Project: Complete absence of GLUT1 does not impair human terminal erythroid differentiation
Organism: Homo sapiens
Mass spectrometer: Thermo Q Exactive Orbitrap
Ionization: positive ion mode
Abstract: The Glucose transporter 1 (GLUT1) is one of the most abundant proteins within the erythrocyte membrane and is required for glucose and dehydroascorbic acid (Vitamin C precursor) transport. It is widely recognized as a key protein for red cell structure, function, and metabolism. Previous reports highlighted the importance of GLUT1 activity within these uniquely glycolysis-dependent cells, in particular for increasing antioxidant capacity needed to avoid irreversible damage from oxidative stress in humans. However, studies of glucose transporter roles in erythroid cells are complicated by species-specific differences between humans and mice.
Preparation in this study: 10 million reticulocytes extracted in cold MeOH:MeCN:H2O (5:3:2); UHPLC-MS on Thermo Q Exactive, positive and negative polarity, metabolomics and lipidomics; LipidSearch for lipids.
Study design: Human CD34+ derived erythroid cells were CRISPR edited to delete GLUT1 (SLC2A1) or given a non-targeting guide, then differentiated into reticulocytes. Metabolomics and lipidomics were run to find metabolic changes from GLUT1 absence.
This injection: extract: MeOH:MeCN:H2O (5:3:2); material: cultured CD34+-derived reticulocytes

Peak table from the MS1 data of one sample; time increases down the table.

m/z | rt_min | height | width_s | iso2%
244.7868 | 0.62 | 3.1e5 | 2 | -
256.8204 | 0.62 | 3.0e5 | 2 | -
379.0016 | 0.62 | 2.9e5 | 2 | -
274.7915 | 0.62 | 2.9e5 | 2 | -
403.0281 | 0.62 | 2.9e5 | 4 | -
88.0400 | 0.62 | 2.9e5 | 3 | -
152.0317 | 0.62 | 2.7e5 | 3 | -
622.7809 | 0.62 | 2.5e5 | 2 | -
422.6564 | 0.62 | 2.5e5 | 1 | -
330.7529 | 0.62 | 2.5e5 | 2 | -
238.8625 | 0.62 | 2.4e5 | 4 | -
229.9800 | 0.62 | 2.4e5 | 2 | -
254.8232 | 0.62 | 2.3e5 | 2 | -
775.2396 | 0.62 | 2.3e5 | 2 | -
624.7785 | 0.62 | 2.3e5 | 1 | -
348.7239 | 0.62 | 2.3e5 | 2 | -
200.8589 | 0.62 | 2.1e5 | 2 | -
306.7394 | 0.62 | 2.1e5 | 2 | -
434.9288 | 0.62 | 2.0e5 | 2 | -
480.6149 | 0.62 | 1.9e5 | 1 | -
214.0060 | 0.62 | 1.9e5 | 3 | -
105.1045 | 0.62 | 1.9e5 | 1 | -
332.7500 | 0.62 | 1.9e5 | 2 | -
186.8282 | 0.62 | 1.8e5 | 3 | -
364.6978 | 0.62 | 1.7e5 | 2 | -
133.0608 | 0.62 | 1.7e5 | 3 | -
287.9384 | 0.62 | 1.7e5 | 2 | -
388.7112 | 0.62 | 1.6e5 | 2 | -
362.7008 | 0.62 | 1.6e5 | 2 | -
193.9824 | 0.62 | 1.6e5 | 3 | -
278.9823 | 0.62 | 1.6e5 | 2 | -
424.6536 | 0.62 | 1.5e5 | 2 | -
464.6412 | 0.62 | 1.5e5 | 2 | -
680.7392 | 0.62 | 1.4e5 | 2 | -
258.8175 | 0.62 | 1.4e5 | 2 | -
188.8254 | 0.62 | 1.4e5 | 2 | -
390.7088 | 0.62 | 1.4e5 | 2 | -
344.7298 | 0.62 | 1.4e5 | 2 | -
402.6882 | 0.62 | 1.3e5 | 2 | -
245.9541 | 0.62 | 1.3e5 | 2 | -
460.9866 | 0.62 | 1.2e5 | 2 | -
510.8926 | 0.62 | 1.1e5 | 2 | -
187.0303 | 0.62 | 1.1e5 | 1 | -
466.6381 | 0.62 | 1.0e5 | 1 | -
478.6177 | 0.62 | 9.5e4 | 2 | -
142.0474 | 0.62 | 9.2e4 | 2 | -
663.1080 | 0.62 | 9.0e4 | 2 | -
318.7191 | 0.62 | 7.6e4 | 2 | -
320.9664 | 0.63 | 3.0e5 | 2 | -
140.9034 | 0.63 | 2.6e5 | 3 | -
302.7451 | 0.63 | 2.2e5 | 3 | -
406.6827 | 0.63 | 2.1e5 | 2 | -
392.9017 | 0.63 | 2.1e5 | 2 | -
394.8988 | 0.63 | 1.9e5 | 2 | -
376.9279 | 0.63 | 1.8e5 | 2 | -
253.0849 | 0.63 | 1.7e5 | 4 | -
156.0420 | 0.63 | 1.5e5 | 5 | -
174.8488 | 0.63 | 1.4e5 | 2 | -
312.7947 | 0.63 | 1.2e5 | 3 | -
328.7559 | 0.63 | 1.2e5 | 2 | -
186.0162 | 0.63 | 9.2e4 | 4 | -
303.9123 | 0.63 | 8.2e4 | 2 | -
167.0216 | 0.63 | 7.8e4 | 2 | -
133.0739 | 0.63 | 2.7e5 | 1 | -
114.0665 | 0.63 | 2.4e5 | 1 | -
686.0972 | 0.63 | 2.0e5 | 2 | -
100.0398 | 0.63 | 1.9e5 | 1 | -
378.9248 | 0.63 | 1.6e5 | 2 | -
213.0843 | 0.63 | 1.1e5 | 2 | -
101.0714 | 0.63 | 1.0e5 | 4 | -
127.0503 | 0.63 | 9.9e4 | 1 | -
350.9171 | 0.63 | 6.1e4 | 1 | -
354.1688 | 0.64 | 3.1e5 | 2 | -
136.0481 | 0.64 | 1.6e5 | 3 | -
154.0586 | 0.64 | 1.5e5 | 2 | -
178.0707 | 0.64 | 1.3e5 | 3 | -
240.8593 | 0.64 | 1.0e5 | 6 | -
492.9350 | 0.64 | 8.9e4 | 3 | -
434.9761 | 0.65 | 2.0e5 | 3 | -
254.8363 | 0.65 | 1.6e5 | 6 | -
476.9607 | 0.65 | 1.5e5 | 3 | -
69.0708 | 0.65 | 1.4e5 | 5 | -
198.8758 | 0.65 | 1.4e5 | 8 | -
380.9695 | 0.65 | 1.0e5 | 4 | -
138.0549 | 0.65 | 9.0e4 | 3 | -
200.9067 | 0.65 | 8.7e4 | 5 | -
276.8361 | 0.65 | 8.6e4 | 4 | -
136.0618 | 0.65 | 8.2e4 | 3 | -
212.8515 | 0.65 | 2.7e5 | 4 | -
127.0391 | 0.65 | 2.6e5 | 4 | -
144.0655 | 0.65 | 2.3e5 | 3 | -
338.9851 | 0.65 | 1.9e5 | 5 | -
80.0502 | 0.65 | 1.7e5 | 2 | -
260.0528 | 0.65 | 1.7e5 | 2 | -
216.8806 | 0.65 | 1.6e5 | 5 | -
222.8885 | 0.65 | 1.3e5 | 6 | -
274.8389 | 0.65 | 1.1e5 | 5 | -
100.0762 | 0.65 | 1.1e5 | 6 | -
109.0288 | 0.65 | 1.1e5 | 3 | -
381.0462 | 0.65 | 1.1e5 | 5 | -
314.7919 | 0.65 | 9.7e4 | 4 | -
182.9020 | 0.65 | 9.6e4 | 8 | -
144.1018 | 0.65 | 8.3e4 | 2 | -
114.0736 | 0.65 | 8.2e4 | 3 | -
325.1124 | 0.65 | 7.1e4 | 2 | -
160.9201 | 0.65 | 5.9e4 | 5 | -
320.9746 | 0.65 | 5.3e4 | 6 | -
231.0974 | 0.66 | 2.5e5 | 1 | -
101.0602 | 0.66 | 2.5e5 | 1 | -
134.0270 | 0.66 | 1.9e5 | 1 | -
349.0550 | 0.66 | 1.6e5 | 1 | -
333.0634 | 0.66 | 1.1e5 | 4 | -
163.0600 | 0.66 | 9.4e4 | 4 | -
113.0001 | 0.66 | 9.2e4 | 5 | -
83.0498 | 0.66 | 8.6e4 | 2 | -
424.1013 | 0.66 | 3.1e5 | 1 | -
233.0587 | 0.66 | 3.0e5 | 1 | -
590.1534 | 0.66 | 2.5e5 | 1 | -
470.1433 | 0.66 | 2.5e5 | 1 | -
189.0731 | 0.66 | 2.3e5 | 1 | -
585.3737 | 0.66 | 2.2e5 | 1 | -
174.1489 | 0.66 | 2.2e5 | 1 | -
410.1222 | 0.66 | 2.2e5 | 1 | -
198.0972 | 0.66 | 2.0e5 | 5 | -
651.1152 | 0.66 | 2.0e5 | 1 | -
584.1444 | 0.66 | 1.9e5 | 1 | -
434.0989 | 0.66 | 1.8e5 | 1 | -
137.0457 | 0.66 | 1.8e5 | 2 | -
606.1267 | 0.66 | 1.7e5 | 1 | -
162.0218 | 0.66 | 1.7e5 | 1 | -
447.9693 | 0.66 | 1.7e5 | 1 | -
288.1185 | 0.66 | 1.6e5 | 1 | -
123.1170 | 0.66 | 1.6e5 | 1 | -
410.0962 | 0.66 | 1.6e5 | 1 | -
657.1216 | 0.66 | 1.5e5 | 1 | -
360.0828 | 0.66 | 1.5e5 | 1 | -
178.9927 | 0.66 | 1.5e5 | 3 | -
224.1281 | 0.66 | 1.5e5 | 2 | -
628.1085 | 0.66 | 1.5e5 | 1 | -
162.0760 | 0.66 | 1.4e5 | 1 | -
313.0639 | 0.66 | 1.3e5 | 2 | -
448.1354 | 0.66 | 1.3e5 | 1 | -
139.0501 | 0.66 | 1.2e5 | 1 | -
218.1747 | 0.66 | 1.2e5 | 1 | -
509.9692 | 0.66 | 1.1e5 | 2 | -
191.0480 | 0.66 | 9.8e4 | 2 | -
371.0365 | 0.66 | 9.8e4 | 2 | -
180.0865 | 0.66 | 9.4e4 | 11 | -
487.9869 | 0.66 | 8.6e4 | 2 | -
426.0701 | 0.66 | 7.8e4 | 2 | -
525.9427 | 0.66 | 6.7e4 | 2 | -
328.0745 | 0.67 | 3.1e5 | 1 | -
268.9457 | 0.67 | 3.0e5 | 3 | -
182.0812 | 0.67 | 2.6e5 | 2 | -
194.1175 | 0.67 | 2.3e5 | 2 | -
111.0080 | 0.67 | 2.2e5 | 2 | -
147.0287 | 0.67 | 2.1e5 | 2 | -
290.9275 | 0.67 | 2.0e5 | 3 | -
178.1224 | 0.67 | 1.9e5 | 1 | -
258.9799 | 0.67 | 1.9e5 | 4 | -
403.9962 | 0.67 | 1.7e5 | 3 | -
155.0814 | 0.67 | 1.7e5 | 1 | -
242.1516 | 0.67 | 1.2e5 | 1 | -
254.9700 | 0.67 | 1.0e5 | 3 | -
216.1591 | 0.67 | 8.8e4 | 2 | -
526.3601 | 0.67 | 7.5e4 | 2 | -
466.0055 | 0.67 | 6.8e4 | 2 | -
497.0778 | 0.67 | 6.6e4 | 1 | -
100.9889 | 0.67 | 6.3e4 | 5 | -
170.9431 | 0.67 | 5.8e4 | 3 | -
261.0368 | 0.67 | 2.7e5 | 4 | -
302.1959 | 0.67 | 2.1e5 | 2 | -
372.9305 | 0.67 | 1.1e5 | 5 | -
212.0431 | 0.67 | 9.9e4 | 8 | -
129.0523 | 0.67 | 9.8e4 | 3 | -
434.7796 | 0.67 | 9.2e4 | 2 | -
210.1122 | 0.67 | 8.6e4 | 1 | -
195.0029 | 0.67 | 8.4e4 | 5 | -
356.9568 | 0.67 | 7.0e4 | 6 | -
394.9124 | 0.67 | 6.4e4 | 5 | -
174.8959 | 0.68 | 3.1e5 | 7 | -
79.0220 | 0.68 | 6.2e4 | 7 | -
316.9385 | 0.68 | 5.3e4 | 3 | -
270.8101 | 0.68 | 4.4e4 | 2 | -
258.8651 | 0.68 | 3.5e4 | 2 | -
283.0186 | 0.69 | 1.6e5 | 7 | -
140.0107 | 0.69 | 1.4e5 | 5 | -
298.9926 | 0.69 | 7.5e4 | 8 | -
294.8545 | 0.69 | 7.5e4 | 6 | -
86.0608 | 0.69 | 7.1e4 | 8 | -
124.9377 | 0.69 | 5.8e4 | 5 | -
316.8364 | 0.69 | 5.7e4 | 4 | -
215.2229 | 0.69 | 5.0e4 | 4 | -
284.8884 | 0.69 | 3.9e4 | 3 | -
228.2322 | 0.69 | 3.8e4 | 65 | -
372.7506 | 0.69 | 3.7e4 | 3 | -
352.8129 | 0.69 | 3.5e4 | 3 | -
278.8806 | 0.70 | 1.5e5 | 6 | -
262.9066 | 0.70 | 1.0e5 | 6 | -
300.8625 | 0.70 | 6.9e4 | 5 | -
243.0262 | 0.70 | 5.9e4 | 10 | -
127.0868 | 0.70 | 4.0e4 | 3 | -
445.1197 | 0.70 | 3.6e4 | 63 | -
274.7916 | 0.70 | 3.5e4 | 2 | -
336.8390 | 0.70 | 3.5e4 | 3 | -
135.0029 | 0.70 | 5.6e4 | 4 | -
176.8940 | 0.70 | 4.4e4 | 4 | -
98.0606 | 0.70 | 3.9e4 | 2 | -
398.8394 | 0.70 | 3.6e4 | 4 | -
737.2842 | 0.70 | 3.0e4 | 3 | -
379.2118 | 0.71 | 9.8e4 | 6 | -
174.0818 | 0.71 | 3.1e4 | 3 | -
464.0175 | 0.71 | 2.3e4 | 7 | -
305.0005 | 0.72 | 3.7e4 | 4 | -
189.0523 | 0.73 | 5.2e4 | 4 | -
127.9795 | 0.73 | 1.9e4 | 4 | -
160.0967 | 0.73 | 1.8e4 | 5 | -
230.9640 | 0.74 | 4.3e4 | 6 | -
373.0463 | 0.74 | 3.9e4 | 27 | -
89.0716 | 0.74 | 2.1e4 | 4 | -
88.0764 | 0.75 | 1.2e5 | 10 | -
117.1025 | 0.75 | 9.5e4 | 10 | -
76.0765 | 0.75 | 6.8e4 | 10 | -
284.1636 | 0.75 | 6.2e4 | 6 | -
208.9820 | 0.75 | 1.5e5 | 7 | -
193.9300 | 0.75 | 6.9e4 | 42 | -
744.0819 | 0.75 | 5.7e4 | 17 | -
317.1962 | 0.75 | 4.9e4 | 8 | -
124.0588 | 0.75 | 3.7e4 | 9 | -
246.9380 | 0.75 | 3.4e4 | 5 | -
314.9874 | 0.75 | 1.7e4 | 2 | -
157.0244 | 0.75 | 1.5e4 | 4 | -
182.0290 | 0.76 | 6.4e4 | 7 | -
299.0134 | 0.76 | 3.7e4 | 9 | -
185.9794 | 0.76 | 1.6e4 | 3 | -
159.0131 | 0.77 | 4.0e4 | 7 | -
151.9374 | 0.77 | 2.1e4 | 15 | -
229.9067 | 0.77 | 2.0e4 | 3 | -
657.1219 | 0.77 | 2.0e4 | 3 | -
635.1400 | 0.78 | 1.0e5 | 4 | -
308.5822 | 0.78 | 4.0e4 | 5 | -
106.0867 | 0.78 | 2.6e4 | 6 | -
546.1893 | 0.79 | 1.3e5 | 4 | -
233.0588 | 0.79 | 1.0e5 | 3 | -
155.0814 | 0.79 | 7.1e4 | 5 | -
356.0761 | 0.79 | 4.6e4 | 20 | -
277.0319 | 0.79 | 4.4e4 | 24 | -
450.0180 | 0.79 | 3.9e4 | 6 | -
544.0819 | 0.79 | 3.1e4 | 3 | -
76.0227 | 0.79 | 2.4e4 | 3 | -
275.5673 | 0.79 | 2.2e4 | 3 | -
332.0775 | 0.79 | 2.1e4 | 4 | -
290.0801 | 0.79 | 2.1e4 | 3 | -
116.0167 | 0.79 | 2.0e4 | 2 | -
283.2629 | 0.79 | 2.0e4 | 56 | -
291.0639 | 0.79 | 2.0e4 | 2 | -
319.1933 | 0.79 | 1.7e4 | 4 | -
142.0322 | 0.79 | 1.7e4 | 3 | -
183.0764 | 0.79 | 3.1e5 | 4 | -
133.9269 | 0.79 | 8.4e4 | 14 | -
234.0971 | 0.79 | 5.2e4 | 3 | -
388.1094 | 0.79 | 4.9e4 | 2 | -
434.0989 | 0.79 | 3.9e4 | 3 | -
484.1156 | 0.79 | 2.5e4 | 2 | -
153.1273 | 0.79 | 1.4e4 | 3 | -
140.9947 | 0.80 | 1.4e5 | 55 | -
418.1250 | 0.80 | 6.4e4 | 3 | -
149.9403 | 0.80 | 6.2e4 | 16 | -
150.9791 | 0.80 | 2.6e4 | 29 | -
227.1640 | 0.80 | 1.8e4 | 37 | -
235.1690 | 0.80 | 1.8e4 | 4 | -
274.0917 | 0.80 | 2.8e5 | 3 | -
131.9299 | 0.80 | 2.4e5 | 27 | -
328.0746 | 0.80 | 2.1e5 | 3 | -
470.1434 | 0.80 | 2.0e5 | 3 | -
314.0841 | 0.80 | 1.9e5 | 3 | -
187.0002 | 0.80 | 1.9e5 | 55 | -
320.0906 | 0.80 | 1.7e5 | 3 | -
330.0585 | 0.80 | 1.6e5 | 3 | -
263.0876 | 0.80 | 1.3e5 | 3 | -
230.1578 | 0.80 | 8.0e4 | 15 | -
446.0835 | 0.80 | 6.6e4 | 3 | -
352.1168 | 0.80 | 6.0e4 | 3 | -
256.0808 | 0.80 | 5.6e4 | 3 | -
171.0262 | 0.80 | 5.5e4 | 3 | -
238.0708 | 0.80 | 4.8e4 | 3 | -
340.0805 | 0.80 | 4.7e4 | 8 | -
131.0340 | 0.80 | 4.6e4 | 4 | -
358.0465 | 0.80 | 4.4e4 | 3 | -
412.1381 | 0.80 | 4.4e4 | 3 | -
366.0964 | 0.80 | 4.1e4 | 4 | -
293.0250 | 0.80 | 3.7e4 | 13 | -
342.0729 | 0.80 | 3.6e4 | 3 | -
432.1043 | 0.80 | 3.2e4 | 3 | -
272.0526 | 0.80 | 3.0e4 | 4 | -
90.0920 | 0.80 | 3.0e4 | 61 | -
259.0213 | 0.80 | 2.9e4 | 25 | -
115.0869 | 0.80 | 2.7e4 | 17 | -
492.1253 | 0.80 | 2.7e4 | 2 | -
226.0708 | 0.80 | 2.5e4 | 3 | -
451.0065 | 0.80 | 2.4e4 | 2 | -
233.1129 | 0.80 | 2.4e4 | 3 | -
350.0570 | 0.80 | 2.2e4 | 6 | -
304.9117 | 0.80 | 2.1e4 | 3 | -
136.9312 | 0.80 | 1.9e4 | 34 | -
116.0346 | 0.80 | 1.7e4 | 3 | -
475.0964 | 0.80 | 1.6e4 | 3 | -
410.1223 | 0.81 | 1.6e5 | 3 | -
372.5446 | 0.81 | 1.4e5 | 37 | -
172.9770 | 0.81 | 1.2e5 | 11 | -
219.0474 | 0.81 | 2.8e4 | 60 | -
143.9504 | 0.81 | 2.7e4 | 10 | -
87.0084 | 0.81 | 2.6e4 | 4 | -
122.9844 | 0.81 | 1.8e4 | 23 | -
157.0131 | 0.82 | 2.5e5 | 6 | -
223.0635 | 0.82 | 1.5e5 | 65 | -
371.1009 | 0.82 | 1.1e5 | 67 | -
313.0638 | 0.82 | 1.1e5 | 6 | -
168.0134 | 0.82 | 6.0e4 | 8 | -
407.0426 | 0.82 | 5.0e4 | 4 | -
88.0845 | 0.82 | 4.9e4 | 56 | -
429.0247 | 0.82 | 4.8e4 | 3 | -
282.9299 | 0.82 | 4.8e4 | 6 | -
144.9974 | 0.82 | 4.6e4 | 7 | -
168.9896 | 0.82 | 3.2e4 | 38 | -
159.0400 | 0.82 | 2.6e4 | 3 | -
462.0573 | 0.82 | 2.4e4 | 3 | -
344.9302 | 0.82 | 2.3e4 | 4 | -
261.0091 | 0.82 | 2.2e4 | 4 | -
629.1594 | 0.82 | 2.1e4 | 3 | -
154.9817 | 0.82 | 2.1e4 | 6 | -
142.9668 | 0.82 | 1.9e4 | 52 | -
289.9800 | 0.82 | 1.9e4 | 7 | -
97.1018 | 0.82 | 1.6e4 | 53 | -
291.0818 | 0.82 | 1.2e5 | 6 | -
68.9980 | 0.82 | 9.2e4 | 5 | -
287.9797 | 0.82 | 9.0e4 | 9 | -
329.0378 | 0.82 | 7.5e4 | 4 | -
349.1173 | 0.82 | 7.2e4 | 5 | -
346.0630 | 0.82 | 7.1e4 | 12 | -
242.9823 | 0.82 | 6.7e4 | 12 | -
288.1186 | 0.82 | 6.3e4 | 6 | -
558.0676 | 0.82 | 6.1e4 | 6 | -
291.9507 | 0.82 | 5.9e4 | 11 | -
148.0968 | 0.82 | 5.4e4 | 59 | -
219.9663 | 0.82 | 4.8e4 | 9 | -
437.9723 | 0.82 | 2.9e4 | 4 | -
158.0448 | 0.82 | 2.9e4 | 7 | -
281.9222 | 0.82 | 2.6e4 | 9 | -
187.9402 | 0.82 | 2.6e4 | 12 | -
113.1158 | 0.82 | 2.5e4 | 5 | -
574.0414 | 0.82 | 2.5e4 | 6 | -
224.0626 | 0.82 | 2.5e4 | 58 | -
85.0893 | 0.82 | 2.5e4 | 16 | -
167.1430 | 0.82 | 2.3e4 | 57 | -
269.1604 | 0.82 | 2.1e4 | 4 | -
113.0237 | 0.82 | 1.8e4 | 53 | -
126.9871 | 0.82 | 1.7e4 | 3 | -
71.0612 | 0.84 | 5.5e4 | 15 | -
97.0766 | 0.84 | 2.0e4 | 15 | -
179.0926 | 0.84 | 7.3e4 | 9 | -
72.0452 | 0.84 | 5.5e4 | 11 | -
172.9924 | 0.84 | 2.1e4 | 5 | -
183.0843 | 0.84 | 2.0e4 | 4 | -
297.0822 | 0.85 | 6.7e4 | 65 | -
158.0811 | 0.85 | 3.5e4 | 8 | -
336.1039 | 0.85 | 2.4e4 | 4 | -
307.0968 | 0.85 | 1.7e4 | 2 | -
170.0811 | 0.85 | 1.5e4 | 4 | -
85.0403 | 0.86 | 3.7e4 | 7 | -
200.2008 | 0.86 | 1.3e4 | 8 | -
100.0398 | 0.86 | 1.5e5 | 8 | -
165.0546 | 0.86 | 8.6e4 | 6 | -
123.0442 | 0.86 | 6.2e4 | 8 | -
100.0636 | 0.86 | 6.1e4 | 6 | -
84.0563 | 0.86 | 5.7e4 | 10 | -
75.0561 | 0.86 | 5.6e4 | 52 | -
213.1232 | 0.86 | 5.3e4 | 6 | -
130.9819 | 0.86 | 4.1e4 | 10 | -
72.0691 | 0.86 | 3.7e4 | 9 | -
401.0608 | 0.86 | 2.2e4 | 14 | -
197.1032 | 0.86 | 2.2e4 | 6 | -
109.0765 | 0.86 | 1.6e4 | 50 | -
89.0716 | 0.86 | 1.6e4 | 10 | -
362.9844 | 0.86 | 1.4e4 | 2 | -
182.0811 | 0.87 | 2.0e5 | 6 | -
428.0364 | 0.87 | 2.0e5 | 54 | -
136.0757 | 0.87 | 9.6e4 | 6 | -
275.1063 | 0.87 | 7.3e4 | 66 | -
99.0142 | 0.87 | 3.3e4 | 8 | -
117.0661 | 0.87 | 3.1e4 | 10 | -
114.0553 | 0.87 | 2.8e4 | 19 | -
118.0501 | 0.87 | 2.8e4 | 12 | -
216.1593 | 0.87 | 2.7e4 | 10 | -
87.0560 | 0.87 | 2.6e4 | 13 | -
519.1386 | 0.87 | 2.1e4 | 49 | -
567.0147 | 0.87 | 1.8e4 | 7 | -
112.9716 | 0.87 | 1.8e4 | 7 | -
604.2312 | 0.87 | 1.6e4 | 4 | -
290.1230 | 0.87 | 1.4e4 | 4 | -
